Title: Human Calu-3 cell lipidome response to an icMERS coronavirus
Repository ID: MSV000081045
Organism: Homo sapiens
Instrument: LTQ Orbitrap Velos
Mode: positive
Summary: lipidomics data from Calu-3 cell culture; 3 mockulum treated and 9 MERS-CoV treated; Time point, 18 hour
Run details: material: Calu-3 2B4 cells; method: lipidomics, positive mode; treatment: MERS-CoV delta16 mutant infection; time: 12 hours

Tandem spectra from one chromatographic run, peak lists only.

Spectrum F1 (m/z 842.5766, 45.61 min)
ion at 392.9348, 19;
ion at 463.3011, 33;
ion at 471.0392, 18;
ion at 487.4738, 16;
ion at 500.5884, 28;
ion at 512.5307, 37;
ion at 518.6850, 24;
ion at 655.4730, 23;
ion at 657.4717, 33;
ion at 664.6381, 17;
ion at 700.7139, 20;
ion at 723.6449, 45;
ion at 724.6957, 32;
ion at 744.8522, 20;
ion at 763.6940, 19;
ion at 782.6718, 52;
ion at 783.9027, 36;
ion at 784.6761, 37;
ion at 799.0381, 24;
ion at 823.6104, 23;
ion at 824.5536, 100;
ion at 825.4935, 37

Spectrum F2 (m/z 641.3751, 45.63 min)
ion at 143.0785, 3;
ion at 190.1008, 3;
ion at 195.0065, 11;
ion at 227.2341, 3;
ion at 283.1219, 5;
ion at 371.2224, 4;
ion at 380.6866, 3;
ion at 469.4883, 9;
ion at 495.5033, 12;
ion at 517.4636, 100;
ion at 518.0791, 7;
ion at 540.6553, 4;
ion at 560.3448, 4;
ion at 565.4678, 4;
ion at 581.5245, 4;
ion at 583.5436, 7;
ion at 584.6008, 3;
ion at 585.4725, 3;
ion at 591.4396, 3;
ion at 599.2145, 4;
ion at 623.5377, 38;
ion at 624.6017, 37

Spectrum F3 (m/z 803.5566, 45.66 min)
ion at 203.0943, 7;
ion at 204.1065, 5;
ion at 219.1323, 100;
ion at 220.1364, 77;
ion at 221.1397, 18;
ion at 561.2888, 2;
ion at 562.3305, 2;
ion at 729.7849, 3;
ion at 730.5210, 6;
ion at 785.1258, 3;
ion at 785.8948, 9;
ion at 786.5976, 25

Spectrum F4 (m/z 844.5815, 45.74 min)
ion at 97.9415, 4;
ion at 184.0733, 29;
ion at 195.0034, 12;
ion at 206.8830, 4;
ion at 252.2692, 14;
ion at 264.2687, 100;
ion at 282.2779, 10;
ion at 444.0079, 5;
ion at 490.0792, 5;
ion at 504.5148, 10;
ion at 520.5030, 8;
ion at 541.4834, 12;
ion at 610.9810, 5;
ion at 611.5876, 5;
ion at 665.4677, 15;
ion at 722.7580, 4;
ion at 821.5813, 5;
ion at 834.1644, 4

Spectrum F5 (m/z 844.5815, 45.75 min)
ion at 222.2114, 5;
ion at 264.2917, 48;
ion at 487.3531, 5;
ion at 502.5989, 55;
ion at 504.5930, 5;
ion at 506.1688, 5;
ion at 520.4761, 42;
ion at 645.6946, 6;
ion at 659.7825, 100;
ion at 672.7158, 24;
ion at 682.7210, 7;
ion at 690.7062, 5;
ion at 724.6129, 47;
ion at 725.7984, 7;
ion at 740.6864, 12;
ion at 759.5416, 5;
ion at 770.6832, 5;
ion at 785.7130, 8;
ion at 786.4465, 8;
ion at 788.5294, 13;
ion at 826.1722, 11;
ion at 826.9400, 12

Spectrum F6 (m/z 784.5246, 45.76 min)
ion at 120.9662, 7;
ion at 146.9817, 4;
ion at 184.0735, 100;
ion at 185.0771, 2;
ion at 203.1428, 4;
ion at 203.1787, 2;
ion at 219.1749, 12;
ion at 220.1773, 5;
ion at 228.2033, 3;
ion at 260.1650, 2;
ion at 313.2737, 13;
ion at 325.2746, 6;
ion at 326.2769, 7;
ion at 339.2898, 7;
ion at 340.2939, 5;
ion at 437.3429, 2;
ion at 445.2308, 4;
ion at 446.2422, 2;
ion at 459.2490, 4;
ion at 460.2435, 3;
ion at 541.4780, 3;
ion at 599.5040, 11

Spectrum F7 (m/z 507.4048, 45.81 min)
ion at 235.1411, 2;
ion at 241.2019, 2;
ion at 253.0973, 3;
ion at 279.3330, 3;
ion at 335.4073, 3;
ion at 339.4125, 3;
ion at 347.3461, 2;
ion at 350.2700, 2;
ion at 391.3548, 4;
ion at 393.2359, 3;
ion at 421.4872, 3;
ion at 429.4456, 5;
ion at 448.4072, 6;
ion at 451.3792, 6;
ion at 463.5447, 3;
ion at 470.7861, 3;
ion at 471.5768, 12;
ion at 475.3125, 3;
ion at 479.4622, 3;
ion at 488.5844, 11;
ion at 489.5132, 100;
ion at 490.5684, 16

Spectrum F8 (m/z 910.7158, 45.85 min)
ion at 283.0090, 20;
ion at 472.1698, 7;
ion at 473.1874, 12;
ion at 474.2202, 53;
ion at 627.4553, 7;
ion at 628.4976, 9;
ion at 647.5774, 15;
ion at 648.6271, 56;
ion at 649.5709, 59;
ion at 650.5799, 100;
ion at 651.7220, 10;
ion at 667.7277, 7;
ion at 668.6874, 6;
ion at 691.7712, 13;
ion at 692.4464, 47;
ion at 836.5034, 7;
ion at 850.6087, 13;
ion at 851.9016, 9;
ion at 853.6805, 8;
ion at 868.5013, 7;
ion at 892.6902, 12;
ion at 893.7439, 21

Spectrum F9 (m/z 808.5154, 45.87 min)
ion at 152.0071, 17;
ion at 153.0112, 1;
ion at 184.0738, 1;
ion at 219.1749, 11;
ion at 220.1783, 6;
ion at 241.1570, 10;
ion at 242.1604, 5;
ion at 370.1746, 42;
ion at 371.1776, 31;
ion at 372.1804, 5;
ion at 588.3423, 14;
ion at 589.3450, 33;
ion at 590.3485, 9;
ion at 808.5149, 100

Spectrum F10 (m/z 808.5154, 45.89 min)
ion at 241.1452, 9;
ion at 242.1388, 5;
ion at 370.2165, 52;
ion at 371.2285, 38;
ion at 372.2271, 5;
ion at 588.5161, 47;
ion at 589.4434, 100;
ion at 590.4127, 24

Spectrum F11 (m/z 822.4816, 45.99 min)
ion at 340.3391, 4;
ion at 385.4060, 6;
ion at 386.2893, 8;
ion at 459.3706, 34;
ion at 460.2543, 35;
ion at 483.3494, 37;
ion at 484.3112, 56;
ion at 518.4930, 13;
ion at 525.4445, 5;
ion at 604.4543, 100;
ion at 623.6595, 99;
ion at 637.6855, 10;
ion at 650.7492, 5;
ion at 724.1233, 5;
ion at 724.8583, 9;
ion at 734.4960, 14;
ion at 762.7150, 12;
ion at 763.7237, 24;
ion at 779.6881, 5;
ion at 793.8777, 6;
ion at 804.5809, 42;
ion at 805.4665, 10

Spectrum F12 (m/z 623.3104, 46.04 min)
ion at 240.9700, 4;
ion at 249.1796, 12;
ion at 267.1736, 100;
ion at 311.3710, 3;
ion at 321.9391, 66;
ion at 336.1265, 4;
ion at 339.2774, 4;
ion at 434.0964, 8;
ion at 510.2211, 9;
ion at 511.2522, 18;
ion at 562.6984, 4;
ion at 563.5711, 9;
ion at 564.9437, 3;
ion at 565.6529, 8;
ion at 566.2994, 3;
ion at 567.2658, 57;
ion at 587.0535, 4;
ion at 587.7899, 3;
ion at 588.5448, 4;
ion at 604.5683, 21;
ion at 605.6559, 69;
ion at 606.3344, 93

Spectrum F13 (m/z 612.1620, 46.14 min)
ion at 119.8438, 7;
ion at 165.8136, 6;
ion at 167.9826, 6;
ion at 197.2309, 6;
ion at 210.1634, 7;
ion at 223.0640, 62;
ion at 225.0425, 14;
ion at 243.1137, 5;
ion at 257.2274, 5;
ion at 281.0513, 59;
ion at 285.0100, 13;
ion at 299.0618, 43;
ion at 311.2942, 35;
ion at 322.0542, 5;
ion at 355.0707, 100;
ion at 357.0692, 19;
ion at 376.2576, 10;
ion at 528.4499, 9;
ion at 550.3325, 22;
ion at 553.5151, 6

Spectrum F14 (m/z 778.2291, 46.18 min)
ion at 183.9496, 100;
ion at 280.9791, 9;
ion at 282.9558, 9;
ion at 355.0956, 8;
ion at 357.1388, 7;
ion at 371.1579, 8;
ion at 373.1172, 9;
ion at 429.1580, 8;
ion at 430.1911, 6;
ion at 431.0756, 13;
ion at 445.2280, 7;
ion at 447.1863, 10;
ion at 503.1829, 8;
ion at 504.2224, 8;
ion at 505.2236, 26;
ion at 521.2349, 9;
ion at 691.5984, 11;
ion at 718.5809, 6;
ion at 719.5163, 6;
ion at 743.0778, 50;
ion at 759.5667, 13;
ion at 760.6754, 9

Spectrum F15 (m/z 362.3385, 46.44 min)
ion at 123.0152, 11;
ion at 126.0735, 10;
ion at 149.1533, 15;
ion at 164.1335, 9;
ion at 176.1316, 17;
ion at 186.0091, 12;
ion at 191.1037, 9;
ion at 208.7827, 11;
ion at 217.1621, 23;
ion at 222.0288, 13;
ion at 242.1870, 19;
ion at 277.2169, 15;
ion at 288.3588, 12;
ion at 302.3737, 32;
ion at 304.0852, 41;
ion at 312.8755, 10;
ion at 326.3007, 21;
ion at 330.1044, 17;
ion at 333.3627, 29;
ion at 344.2784, 100;
ion at 345.2897, 65;
ion at 353.8094, 25

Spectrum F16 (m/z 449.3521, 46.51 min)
ion at 99.0418, 34;
ion at 100.0912, 17;
ion at 141.0401, 93;
ion at 142.0538, 75;
ion at 143.0598, 16;
ion at 148.9413, 15;
ion at 150.0095, 9;
ion at 151.0170, 4;
ion at 289.1373, 48;
ion at 290.1475, 100;
ion at 291.1398, 100;
ion at 307.2574, 10;
ion at 308.2624, 24;
ion at 309.1767, 22;
ion at 375.3804, 3;
ion at 389.3852, 5;
ion at 391.1276, 5;
ion at 407.0944, 3;
ion at 413.4155, 5;
ion at 430.4904, 5;
ion at 431.4188, 33;
ion at 432.4667, 4

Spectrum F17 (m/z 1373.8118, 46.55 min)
ion at 520.7997, 22;
ion at 610.8936, 19;
ion at 703.5851, 20;
ion at 786.8829, 16;
ion at 800.4901, 17;
ion at 807.9104, 40;
ion at 926.2334, 18;
ion at 974.3844, 28;
ion at 990.7015, 25;
ion at 1083.0500, 33;
ion at 1105.1490, 20;
ion at 1110.2460, 20;
ion at 1113.7295, 25;
ion at 1170.5465, 20;
ion at 1211.7516, 21;
ion at 1289.3051, 52;
ion at 1314.4156, 16;
ion at 1315.2258, 26;
ion at 1331.3040, 16;
ion at 1338.6587, 21;
ion at 1342.6396, 36;
ion at 1356.0247, 100

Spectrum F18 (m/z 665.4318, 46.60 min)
ion at 146.9822, 6;
ion at 184.0732, 4;
ion at 217.0167, 6;
ion at 439.2059, 4;
ion at 471.3331, 5;
ion at 479.2352, 19;
ion at 495.2666, 7;
ion at 497.2434, 38;
ion at 535.2975, 51;
ion at 540.4766, 15;
ion at 541.4786, 38;
ion at 546.7092, 2;
ion at 553.3081, 23;
ion at 591.3593, 74;
ion at 609.3663, 6;
ion at 647.4224, 100

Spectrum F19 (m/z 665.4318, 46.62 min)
ion at 541.5973, 4;
ion at 553.4083, 4;
ion at 591.4898, 16;
ion at 609.4474, 36;
ion at 647.5513, 100

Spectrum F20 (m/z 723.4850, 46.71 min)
ion at 146.9820, 40;
ion at 184.0738, 4;
ion at 500.4839, 10;
ion at 518.4908, 3;
ion at 540.4751, 100;
ion at 664.4648, 4

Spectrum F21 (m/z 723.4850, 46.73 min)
ion at 362.2713, 2;
ion at 540.5703, 7;
ion at 664.5850, 100;
ion at 705.6378, 2

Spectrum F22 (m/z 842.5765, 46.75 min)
ion at 437.2883, 5;
ion at 456.3931, 4;
ion at 463.3069, 12;
ion at 487.3870, 14;
ion at 500.6672, 4;
ion at 513.5200, 9;
ion at 518.6992, 9;
ion at 656.8045, 4;
ion at 657.7162, 16;
ion at 701.7056, 8;
ion at 709.7238, 4;
ion at 740.9564, 6;
ion at 741.6180, 100;
ion at 742.4791, 6;
ion at 755.8177, 4;
ion at 771.7806, 6;
ion at 782.7546, 9;
ion at 783.6519, 10;
ion at 799.7415, 6;
ion at 800.4484, 6;
ion at 824.6707, 24;
ion at 825.8810, 7

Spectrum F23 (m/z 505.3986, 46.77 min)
ion at 174.1912, 4;
ion at 221.0143, 15;
ion at 233.2770, 4;
ion at 255.3012, 6;
ion at 266.1648, 9;
ion at 319.2967, 14;
ion at 325.3745, 6;
ion at 339.3874, 10;
ion at 340.9542, 5;
ion at 364.4387, 16;
ion at 384.3725, 7;
ion at 386.4396, 6;
ion at 393.4537, 5;
ion at 429.4023, 10;
ion at 445.3654, 14;
ion at 447.4683, 32;
ion at 460.6655, 5;
ion at 470.4668, 9;
ion at 474.5526, 15;
ion at 487.6610, 100;
ion at 488.4763, 68;
ion at 497.4894, 17

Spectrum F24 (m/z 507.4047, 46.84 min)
ion at 225.0075, 3;
ion at 241.0501, 3;
ion at 253.0821, 7;
ion at 257.0928, 2;
ion at 265.2175, 2;
ion at 309.2625, 2;
ion at 313.3088, 5;
ion at 319.3830, 3;
ion at 351.3889, 4;
ion at 387.3761, 3;
ion at 403.3876, 3;
ion at 431.4706, 3;
ion at 445.5328, 4;
ion at 447.4542, 13;
ion at 448.3753, 4;
ion at 451.3997, 4;
ion at 463.5215, 3;
ion at 479.4595, 4;
ion at 488.7297, 9;
ion at 489.5953, 100;
ion at 490.5211, 15;
ion at 491.3530, 3

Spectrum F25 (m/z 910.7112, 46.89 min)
ion at 282.9865, 30;
ion at 431.1425, 39;
ion at 535.3617, 27;
ion at 649.7734, 53;
ion at 650.6246, 87;
ion at 651.7066, 27;
ion at 726.4663, 100;
ion at 727.4692, 24;
ion at 728.6299, 65;
ion at 783.4749, 31;
ion at 789.3328, 23;
ion at 793.5209, 27;
ion at 821.6362, 33;
ion at 850.7645, 29;
ion at 851.4814, 31;
ion at 852.7944, 31;
ion at 866.3702, 26;
ion at 875.2059, 24;
ion at 875.8347, 26;
ion at 892.6204, 62;
ion at 893.6160, 65;
ion at 910.7092, 55

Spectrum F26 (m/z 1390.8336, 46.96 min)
ion at 512.2004, 42;
ion at 542.4568, 29;
ion at 557.7438, 35;
ion at 563.4746, 37;
ion at 694.3894, 31;
ion at 706.5140, 100;
ion at 826.5562, 44;
ion at 904.8615, 27;
ion at 906.6901, 45;
ion at 1011.4730, 25;
ion at 1062.4734, 34;
ion at 1124.6169, 35;
ion at 1138.3060, 66;
ion at 1231.8159, 35;
ion at 1247.8051, 37;
ion at 1317.1461, 54;
ion at 1318.8097, 37;
ion at 1320.8079, 61;
ion at 1333.9475, 26;
ion at 1376.0847, 52;
ion at 1381.5509, 50;
ion at 1384.4758, 58

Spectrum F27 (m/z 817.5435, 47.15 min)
ion at 203.1549, 8;
ion at 219.0964, 100;
ion at 470.3974, 2;
ion at 526.1928, 16;
ion at 535.5325, 4;
ion at 576.3239, 13;
ion at 632.3797, 16;
ion at 687.3386, 3;
ion at 688.3943, 32;
ion at 742.8353, 3;
ion at 744.3813, 70;
ion at 799.6418, 4;
ion at 800.7584, 4

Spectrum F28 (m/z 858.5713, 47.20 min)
ion at 95.0616, 4;
ion at 95.0853, 6;
ion at 120.9662, 8;
ion at 125.0007, 5;
ion at 136.9257, 5;
ion at 169.9628, 5;
ion at 184.0733, 100;
ion at 207.9981, 13;
ion at 283.0189, 32;
ion at 481.8481, 4;
ion at 528.9007, 5;
ion at 663.8667, 4;
ion at 687.2424, 5;
ion at 753.7665, 5

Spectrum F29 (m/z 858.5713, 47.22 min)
ion at 184.0933, 32;
ion at 207.9409, 16;
ion at 282.9798, 75;
ion at 283.9225, 14;
ion at 576.4889, 17;
ion at 597.8665, 22;
ion at 598.5928, 88;
ion at 651.5975, 14;
ion at 659.6880, 15;
ion at 673.6214, 100;
ion at 676.9995, 13;
ion at 760.8371, 13;
ion at 770.8640, 18;
ion at 771.5856, 53;
ion at 783.0306, 13;
ion at 795.9095, 12;
ion at 798.6652, 14;
ion at 799.6523, 49;
ion at 826.8646, 17;
ion at 839.8635, 27;
ion at 840.8371, 55;
ion at 841.6238, 38

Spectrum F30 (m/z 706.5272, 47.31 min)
ion at 184.0734, 100;
ion at 185.0770, 24;
ion at 186.0778, 11;
ion at 706.5293, 4
